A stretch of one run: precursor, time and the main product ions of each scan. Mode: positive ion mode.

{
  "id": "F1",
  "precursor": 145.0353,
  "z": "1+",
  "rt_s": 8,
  "peak_list": {"122.0193": 752,"121.9662": 64,"120.9809": 113,"102.9703": 225,"100.1121": 67,"99.0441": 83,"97.0076": 61,"85.9633": 29,"85.0285": 42,"84.9598": 999,"71.0495": 25,"56.9653": 35}
}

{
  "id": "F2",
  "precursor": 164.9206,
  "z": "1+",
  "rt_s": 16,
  "peak_list": {"160.0573": 40,"160.0454": 37,"155.0223": 38,"147.0250": 265,"142.0465": 85,"142.0351": 186,"141.0506": 26,"137.0405": 95,"137.0121": 80,"132.0508": 25,"131.0190": 41,"128.0194": 68,"125.0195": 28,"123.0403": 40,"119.9753": 42,"119.0367": 49,"119.0302": 144,"119.0191": 68,"118.9675": 32,"118.0350": 366,"114.0401": 50,"105.0034": 31,"102.0221": 34,"101.0252": 172,"100.0244": 999,"84.9598": 76,"82.0140": 122,"69.0339": 52}
}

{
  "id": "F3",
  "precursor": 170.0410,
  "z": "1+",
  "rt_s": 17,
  "peak_list": {"165.0357": 229,"164.0404": 25,"148.0265": 87,"147.0250": 999,"146.0299": 251,"137.0407": 282,"136.0456": 35,"130.0167": 104,"129.0218": 161,"129.0129": 31,"128.0193": 827,"120.0316": 41,"119.0302": 556,"118.0350": 102,"111.0097": 21,"110.0087": 108,"106.9633": 30,"105.0034": 79,"101.0256": 29,"101.0196": 77,"100.0244": 173,"88.9527": 151,"86.9927": 59,"86.9640": 22,"86.9559": 32,"84.9598": 35,"82.0139": 43,"68.9824": 28}
}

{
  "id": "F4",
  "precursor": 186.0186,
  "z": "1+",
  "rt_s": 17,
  "peak_list": {"181.0140": 36,"163.0199": 61,"163.0028": 357,"162.0075": 38,"161.9699": 35,"145.0096": 135,"144.9921": 109,"143.9970": 93,"135.0078": 235,"134.9624": 28,"132.9667": 40,"130.0168": 50,"125.9863": 34,"120.9809": 121,"119.9968": 47,"119.9753": 125,"118.9675": 63,"117.9799": 147,"116.9972": 183,"116.9721": 75,"116.9519": 41,"115.9645": 31,"114.9564": 43,"102.9703": 248,"101.9863": 48,"98.9867": 116,"84.9599": 999,"56.9653": 58}
}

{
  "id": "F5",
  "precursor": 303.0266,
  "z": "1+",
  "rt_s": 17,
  "peak_list": {"274.9404": 203,"262.0067": 106,"261.0054": 899,"260.9627": 63,"256.9297": 124,"256.8828": 57,"255.8856": 63,"250.9386": 56,"242.9953": 114,"236.9588": 80,"234.9614": 131,"234.0123": 77,"233.0108": 568,"232.9286": 117,"224.9401": 110,"219.9849": 136,"218.9840": 999,"218.9490": 69,"216.9510": 137,"206.9663": 130,"206.9297": 135,"204.9332": 63,"200.9730": 105,"192.9863": 48,"190.9888": 188,"188.9558": 144,"102.9702": 61,"84.9598": 422}
}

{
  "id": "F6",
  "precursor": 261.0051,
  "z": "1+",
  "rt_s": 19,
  "peak_list": {"261.0060": 187,"254.9314": 67,"238.9542": 122,"237.9622": 81,"237.9079": 295,"236.9589": 855,"236.9242": 131,"233.0115": 209,"224.9345": 71,"220.9434": 114,"219.9846": 125,"219.9525": 86,"218.9833": 613,"218.9486": 771,"216.9509": 59,"208.9630": 75,"206.9667": 388,"200.9731": 76,"192.9867": 68,"191.9898": 63,"190.9892": 147,"190.9533": 83,"188.9559": 270,"180.9313": 75,"102.9703": 194,"88.9526": 132,"84.9598": 999,"56.9654": 59}
}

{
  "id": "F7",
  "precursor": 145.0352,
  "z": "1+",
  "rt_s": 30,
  "peak_list": {"122.0193": 725,"121.9662": 69,"120.9809": 113,"102.9704": 236,"100.1123": 30,"100.0759": 32,"99.0441": 55,"97.0077": 43,"85.9633": 22,"85.0286": 22,"84.9599": 999,"62.0605": 33,"56.9653": 39}
}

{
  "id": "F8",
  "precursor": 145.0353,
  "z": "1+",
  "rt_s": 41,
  "peak_list": {"122.0193": 778,"121.9662": 64,"120.9809": 110,"102.9703": 231,"100.1120": 32,"99.0441": 71,"97.0076": 55,"85.9632": 27,"85.0285": 27,"84.9599": 999,"71.0494": 22,"56.9653": 45}
}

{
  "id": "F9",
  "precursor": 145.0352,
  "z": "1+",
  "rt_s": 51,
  "peak_list": {"127.0390": 23,"122.0193": 786,"121.9663": 54,"120.9808": 108,"102.9702": 226,"100.1119": 31,"99.0440": 73,"97.0077": 59,"86.0965": 34,"85.9631": 23,"85.0285": 28,"84.9598": 999,"56.9652": 44}
}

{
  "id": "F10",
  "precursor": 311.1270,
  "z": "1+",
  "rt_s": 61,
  "peak_list": {"311.1273": 65,"239.0713": 23,"234.0647": 206,"217.0580": 37,"216.0545": 999,"206.0702": 21,"198.0435": 170,"188.0593": 88,"102.9704": 27,"84.9598": 141,"73.0287": 25}
}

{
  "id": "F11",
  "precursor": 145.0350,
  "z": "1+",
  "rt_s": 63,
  "peak_list": {"122.0193": 753,"121.9663": 44,"120.9809": 106,"102.9702": 262,"100.1120": 34,"99.0441": 64,"97.0076": 59,"85.9631": 23,"85.0286": 27,"84.9598": 999,"71.0494": 27,"56.9652": 41}
}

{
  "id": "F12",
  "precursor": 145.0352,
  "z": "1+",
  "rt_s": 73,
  "peak_list": {"122.0193": 718,"121.9661": 49,"120.9808": 117,"102.9703": 243,"100.1120": 29,"99.0440": 56,"97.0076": 53,"85.9632": 23,"85.0285": 23,"84.9598": 999,"56.9653": 42}
}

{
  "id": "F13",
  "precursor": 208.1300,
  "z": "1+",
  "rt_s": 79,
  "peak_list": {"208.1332": 245,"203.9382": 45,"202.9196": 26,"184.9688": 311,"174.9848": 45,"162.0070": 42,"150.0658": 30,"149.0599": 349,"143.9968": 424,"125.9865": 215,"121.0652": 26,"120.9810": 152,"103.0753": 96,"102.9700": 218,"102.0276": 23,"89.0596": 35,"84.9598": 999,"59.0496": 59,"58.0656": 32}
}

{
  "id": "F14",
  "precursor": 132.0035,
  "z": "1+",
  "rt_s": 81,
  "peak_list": {"125.9610": 110,"122.0192": 490,"113.9637": 317,"108.9581": 70,"107.9505": 83,"99.0033": 226,"97.0086": 91,"90.9477": 234,"90.9033": 93,"89.9397": 46,"89.0019": 44,"88.0232": 39,"88.0043": 90,"87.0040": 39,"86.0965": 999,"72.9374": 446,"72.0810": 21,"71.9296": 61,"69.0702": 49,"56.9653": 24}
}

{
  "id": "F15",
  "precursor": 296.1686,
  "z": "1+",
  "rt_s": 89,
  "peak_list": {"296.1686": 648,"250.9394": 101,"237.1398": 26,"236.1370": 999,"232.9282": 211,"214.9188": 28,"204.9346": 56,"193.1312": 272,"140.1434": 53,"84.9599": 62}
}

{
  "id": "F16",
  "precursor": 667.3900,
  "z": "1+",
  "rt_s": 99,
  "peak_list": {"367.3160": 30,"317.2155": 36,"316.2117": 999,"174.8361": 32,"161.1114": 22,"133.1067": 31,"123.1171": 106,"115.0398": 23,"102.0913": 597}
}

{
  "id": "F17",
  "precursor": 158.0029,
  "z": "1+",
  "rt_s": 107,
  "peak_list": {"153.9560": 98,"148.0184": 21,"146.9614": 193,"135.9454": 125,"128.9509": 249,"125.9610": 65,"125.0026": 999,"114.9717": 28,"107.9505": 40,"106.9920": 383,"97.0077": 391,"90.9477": 58,"88.9686": 35,"78.9972": 62,"74.9313": 23,"72.9374": 38,"55.9349": 239}
}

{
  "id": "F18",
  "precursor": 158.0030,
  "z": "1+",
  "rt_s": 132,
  "peak_list": {"158.0031": 23,"153.9560": 67,"148.0180": 22,"146.9614": 120,"135.9456": 88,"128.9508": 176,"125.9611": 43,"125.0026": 999,"114.9716": 25,"107.9505": 27,"106.9920": 380,"97.0077": 387,"90.9478": 41,"88.9686": 29,"78.9972": 66,"74.9313": 31,"72.9375": 30,"56.9653": 22,"55.9349": 181}
}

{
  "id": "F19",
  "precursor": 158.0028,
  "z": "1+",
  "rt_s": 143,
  "peak_list": {"158.0032": 20,"153.9559": 76,"146.9614": 134,"135.9454": 102,"128.9508": 172,"125.9608": 36,"125.0026": 999,"107.9506": 25,"106.9919": 434,"97.0076": 399,"90.9478": 42,"88.9688": 27,"78.9971": 73,"74.9312": 28,"72.9374": 23,"69.0702": 21,"55.9349": 172}
}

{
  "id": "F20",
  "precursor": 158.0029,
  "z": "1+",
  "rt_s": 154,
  "peak_list": {"153.9561": 63,"146.9613": 123,"135.9453": 110,"130.0082": 22,"128.9508": 175,"125.9609": 38,"125.0026": 999,"115.9643": 22,"114.9716": 25,"107.9505": 27,"106.9920": 403,"99.0443": 62,"97.0077": 410,"90.9476": 29,"88.9684": 27,"78.9972": 72,"76.9281": 22,"74.9312": 43,"72.9374": 34,"57.0703": 20,"56.9652": 28,"55.9349": 173}
}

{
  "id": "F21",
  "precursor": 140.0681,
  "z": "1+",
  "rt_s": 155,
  "peak_list": {"140.0683": 656,"116.9734": 109,"116.9647": 109,"116.0020": 35,"114.0891": 34,"111.9682": 40,"98.9845": 45,"97.9915": 50,"95.0856": 38,"74.0967": 412,"56.9653": 999}
}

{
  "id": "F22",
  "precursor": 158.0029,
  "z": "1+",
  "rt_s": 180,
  "peak_list": {"153.9555": 92,"146.9614": 151,"135.9455": 118,"128.9508": 236,"125.9610": 72,"125.0026": 999,"115.9641": 21,"107.9507": 36,"106.9919": 383,"97.0076": 417,"90.9476": 42,"88.9684": 45,"78.9972": 77,"76.9280": 37,"74.9310": 71,"72.9374": 50,"69.0703": 39,"56.9652": 38,"55.9349": 214}
}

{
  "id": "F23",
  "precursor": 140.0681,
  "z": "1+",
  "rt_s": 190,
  "peak_list": {"140.0684": 731,"116.9727": 139,"116.9672": 26,"114.0890": 44,"113.9638": 37,"111.9685": 44,"98.9844": 84,"98.0711": 21,"97.9915": 58,"74.0967": 409,"57.9352": 20,"56.9653": 999}
}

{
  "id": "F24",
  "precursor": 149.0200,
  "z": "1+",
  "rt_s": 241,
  "peak_list": {"149.0235": 133,"121.0284": 39,"106.0369": 37,"105.0336": 999,"95.0491": 37}
}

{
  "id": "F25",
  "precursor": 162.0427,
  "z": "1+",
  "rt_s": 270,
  "peak_list": {"162.0429": 405,"146.0725": 26,"139.0267": 482,"121.0160": 428,"116.0704": 36,"105.0336": 999,"73.0286": 36}
}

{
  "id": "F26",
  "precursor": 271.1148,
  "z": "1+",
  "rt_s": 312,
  "peak_list": {"271.1138": 999,"83.0666": 71,"71.0859": 78,"57.0703": 73}
}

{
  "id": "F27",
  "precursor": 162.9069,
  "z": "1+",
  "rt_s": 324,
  "peak_list": {"140.0302": 34,"139.0267": 999,"135.0912": 35,"123.0788": 80,"122.0710": 184,"121.0757": 85,"121.0162": 956,"113.9634": 45,"105.0334": 49,"94.0654": 33,"90.9764": 59,"59.0499": 45}
}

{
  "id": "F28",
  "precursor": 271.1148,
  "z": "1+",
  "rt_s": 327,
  "peak_list": {"271.1147": 999,"269.1021": 60,"230.1395": 74,"189.1139": 56,"184.8888": 64,"163.1363": 55,"86.9706": 54,"71.0860": 72,"57.0705": 64}
}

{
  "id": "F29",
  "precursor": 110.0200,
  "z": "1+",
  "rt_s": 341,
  "peak_list": {"97.0095": 41,"96.0093": 113,"93.0448": 21,"90.9477": 26,"88.0042": 62,"87.0041": 999,"86.0065": 38,"77.9989": 73,"72.9372": 26,"70.0654": 30,"69.0450": 36}
}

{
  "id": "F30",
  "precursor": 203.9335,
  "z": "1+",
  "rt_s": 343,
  "peak_list": {"186.1022": 47,"176.1202": 36,"163.0987": 42,"163.0863": 44,"162.9072": 668,"162.1030": 117,"162.0428": 999,"144.0658": 53,"139.0266": 185,"138.0553": 140,"131.9744": 69,"126.0549": 160,"121.0160": 43,"113.9636": 123,"111.9687": 30,"111.0444": 60,"84.0446": 48,"83.0492": 47}
}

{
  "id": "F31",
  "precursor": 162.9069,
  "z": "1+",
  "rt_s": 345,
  "peak_list": {"162.9075": 30,"145.0753": 26,"140.0818": 32,"140.0303": 25,"139.0267": 999,"135.0913": 21,"123.0787": 78,"122.0840": 33,"122.0714": 181,"122.0195": 21,"121.9998": 24,"121.0757": 66,"121.0161": 916,"105.0338": 30,"98.0000": 29,"90.9767": 28}
}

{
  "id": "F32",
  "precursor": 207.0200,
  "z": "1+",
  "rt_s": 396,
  "peak_list": {"184.0012": 105,"166.0978": 174,"165.9908": 82,"165.1136": 999,"156.9905": 54,"149.0714": 57,"148.0868": 164,"133.9746": 317,"124.0871": 166,"116.0530": 22,"115.9641": 916,"84.0445": 30,"83.0605": 144,"73.0651": 79}
}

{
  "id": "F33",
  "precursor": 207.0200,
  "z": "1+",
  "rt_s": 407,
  "peak_list": {"190.0979": 23,"184.0013": 125,"166.0980": 165,"165.9910": 71,"165.1136": 999,"165.0771": 25,"156.9906": 58,"149.0710": 84,"148.0867": 176,"148.0763": 24,"133.9746": 361,"125.0714": 26,"124.0868": 216,"116.9720": 27,"115.9641": 961,"84.0443": 28,"83.0604": 170,"73.0651": 91}
}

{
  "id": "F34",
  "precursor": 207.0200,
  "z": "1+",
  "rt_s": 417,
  "peak_list": {"190.0975": 58,"184.0018": 144,"166.0974": 178,"165.9911": 79,"165.1136": 982,"165.0773": 49,"156.9909": 74,"149.0709": 68,"148.0867": 125,"148.0761": 23,"133.9747": 351,"124.0870": 233,"116.9723": 24,"116.0527": 49,"115.9641": 999,"84.0447": 25,"83.0604": 150,"73.0651": 77}
}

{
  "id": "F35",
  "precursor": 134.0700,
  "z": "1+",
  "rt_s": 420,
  "peak_list": {"134.0713": 303,"123.9644": 50,"121.9566": 60,"120.9650": 67,"119.9572": 229,"117.9593": 26,"108.0117": 48,"102.0103": 25,"101.0116": 112,"100.0059": 247,"99.0060": 679,"98.0075": 102,"91.0005": 264,"90.0008": 999,"89.0021": 159,"64.9276": 29}
}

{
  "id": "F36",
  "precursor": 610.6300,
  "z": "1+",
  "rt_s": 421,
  "peak_list": {"565.5637": 243,"481.9699": 39,"417.8457": 38,"327.3394": 162,"311.3145": 67,"310.3096": 868,"309.3270": 289,"299.3065": 209,"283.2842": 67,"282.3061": 52,"282.2786": 999,"281.2963": 211,"253.1846": 36,"246.0558": 38,"121.8315": 33,"70.0125": 27,"54.9037": 28}
}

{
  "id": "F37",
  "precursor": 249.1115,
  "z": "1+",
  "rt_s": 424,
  "peak_list": {"207.1245": 118,"190.0976": 131,"189.0769": 21,"166.0972": 52,"165.1135": 36,"162.0427": 999,"150.0668": 27,"148.0865": 43,"125.0708": 30,"124.0868": 386,"81.0701": 50,"79.0546": 25,"59.0496": 35}
}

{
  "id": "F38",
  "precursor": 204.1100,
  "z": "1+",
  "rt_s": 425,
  "peak_list": {"204.1104": 271,"194.2202": 27,"176.1192": 32,"163.0988": 59,"162.1030": 48,"162.0428": 999,"145.0762": 28,"144.0660": 32,"139.0270": 129,"138.0548": 169,"126.0552": 57,"121.0762": 27,"121.0161": 44,"84.0442": 36,"76.0282": 22}
}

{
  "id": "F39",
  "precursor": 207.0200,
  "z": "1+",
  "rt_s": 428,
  "peak_list": {"190.0976": 175,"184.0020": 79,"167.0808": 22,"166.0974": 234,"165.9907": 73,"165.1137": 999,"165.0771": 33,"164.1189": 23,"156.9908": 22,"149.0711": 84,"148.0870": 211,"133.9745": 264,"125.0709": 40,"124.0869": 255,"116.9717": 44,"115.9641": 779,"107.0606": 36,"83.0605": 123,"73.0651": 93,"58.0656": 24}
}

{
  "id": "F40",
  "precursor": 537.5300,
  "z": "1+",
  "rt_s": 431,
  "peak_list": {"537.5350": 33,"299.3051": 317,"283.2819": 58,"282.2786": 999,"281.2948": 301,"255.7193": 29,"106.8486": 25,"87.9401": 26,"76.8736": 23}
}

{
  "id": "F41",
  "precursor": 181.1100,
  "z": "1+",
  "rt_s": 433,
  "peak_list": {"181.1089": 47,"164.0816": 99,"148.9617": 30,"140.9960": 100,"140.0819": 48,"139.9880": 673,"139.0979": 47,"139.0870": 22,"138.1025": 50,"125.9723": 41,"121.0762": 33,"117.9798": 38,"116.9720": 999,"98.9612": 77,"97.0765": 29,"57.9352": 42}
}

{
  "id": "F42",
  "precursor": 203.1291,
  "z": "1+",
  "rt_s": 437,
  "peak_list": {"203.1313": 568,"186.1024": 88,"162.9070": 72,"162.1027": 79,"162.0428": 999,"161.1072": 67,"161.0820": 60,"160.0873": 58,"139.0267": 197,"138.0546": 89,"121.0163": 90,"90.9767": 79}
}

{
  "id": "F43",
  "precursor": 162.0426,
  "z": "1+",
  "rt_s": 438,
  "peak_list": {"162.0428": 999,"139.0267": 875,"122.0842": 20,"122.0713": 61,"122.0001": 46,"121.0762": 49,"121.0162": 825,"98.0002": 52,"90.9767": 66}
}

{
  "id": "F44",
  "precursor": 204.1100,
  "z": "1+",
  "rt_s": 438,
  "peak_list": {"204.1104": 489,"166.8112": 41,"163.0978": 143,"162.9981": 62,"162.9069": 90,"162.1026": 212,"162.0426": 999,"139.0268": 187,"138.0546": 152,"126.0545": 57,"122.0718": 52,"121.0160": 83,"116.1185": 35,"116.0624": 42,"90.9767": 88,"84.0446": 53,"64.9779": 57,"59.0868": 39}
}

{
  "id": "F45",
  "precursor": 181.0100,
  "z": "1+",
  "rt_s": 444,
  "peak_list": {"164.0812": 76,"163.0861": 20,"140.9957": 52,"140.0820": 37,"140.0691": 21,"139.9879": 549,"139.0979": 78,"139.0864": 42,"138.1026": 120,"121.0761": 55,"116.9719": 999,"98.9613": 82,"57.9352": 26}
}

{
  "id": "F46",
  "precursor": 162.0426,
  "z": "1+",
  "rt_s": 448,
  "peak_list": {"162.0428": 999,"140.0816": 22,"139.0267": 836,"122.0838": 30,"122.0713": 86,"121.0759": 51,"121.0162": 756,"98.0001": 29,"94.0650": 20,"90.9768": 99}
}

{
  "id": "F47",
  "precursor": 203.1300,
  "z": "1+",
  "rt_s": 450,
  "peak_list": {"203.1295": 882,"186.1022": 91,"162.9977": 138,"162.9071": 227,"162.1025": 104,"162.0425": 999,"139.0271": 116,"121.0160": 89,"90.9769": 123,"55.9261": 49}
}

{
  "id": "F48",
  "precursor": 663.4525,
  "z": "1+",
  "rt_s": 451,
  "peak_list": {"658.7506": 71,"607.3912": 327,"552.3354": 59,"551.3276": 582,"501.7101": 53,"495.2662": 999,"492.9650": 52,"451.6897": 66,"439.2029": 721,"384.1432": 55,"383.1397": 378,"327.0779": 293,"291.9948": 57,"262.1292": 60,"158.9647": 54,"99.9822": 53,"57.0704": 183,"53.9844": 48}
}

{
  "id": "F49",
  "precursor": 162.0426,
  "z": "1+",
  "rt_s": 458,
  "peak_list": {"162.0428": 999,"147.0794": 20,"139.0268": 905,"135.0915": 32,"122.0836": 43,"122.0710": 81,"121.9999": 19,"121.0757": 91,"121.0162": 819,"98.0000": 20,"94.0649": 18,"90.9766": 130,"80.0495": 22}
}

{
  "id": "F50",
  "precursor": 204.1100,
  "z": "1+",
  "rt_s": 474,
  "peak_list": {"204.1134": 994,"186.1033": 203,"167.9149": 84,"163.1225": 163,"163.0986": 144,"163.0860": 129,"162.9979": 449,"162.9073": 104,"162.1029": 178,"162.0425": 999,"161.1076": 103,"148.9313": 87,"139.0273": 110,"128.9770": 83,"122.0717": 79,"121.9669": 84,"121.0163": 87,"117.9037": 86,"90.9768": 500,"72.0625": 76,"64.9778": 84}
}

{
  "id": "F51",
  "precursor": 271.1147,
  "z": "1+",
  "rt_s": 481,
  "peak_list": {"271.1150": 999,"242.9866": 28,"230.1400": 66,"184.8883": 29,"162.9981": 127,"135.0031": 155,"64.9778": 30,"64.0613": 29}
}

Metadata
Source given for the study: environmental samples
Mass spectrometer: Q Exactive
Preparation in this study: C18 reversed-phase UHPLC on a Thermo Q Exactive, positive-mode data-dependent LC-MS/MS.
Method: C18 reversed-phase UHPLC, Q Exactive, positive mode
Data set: EMP 500 Metabolomics
Repository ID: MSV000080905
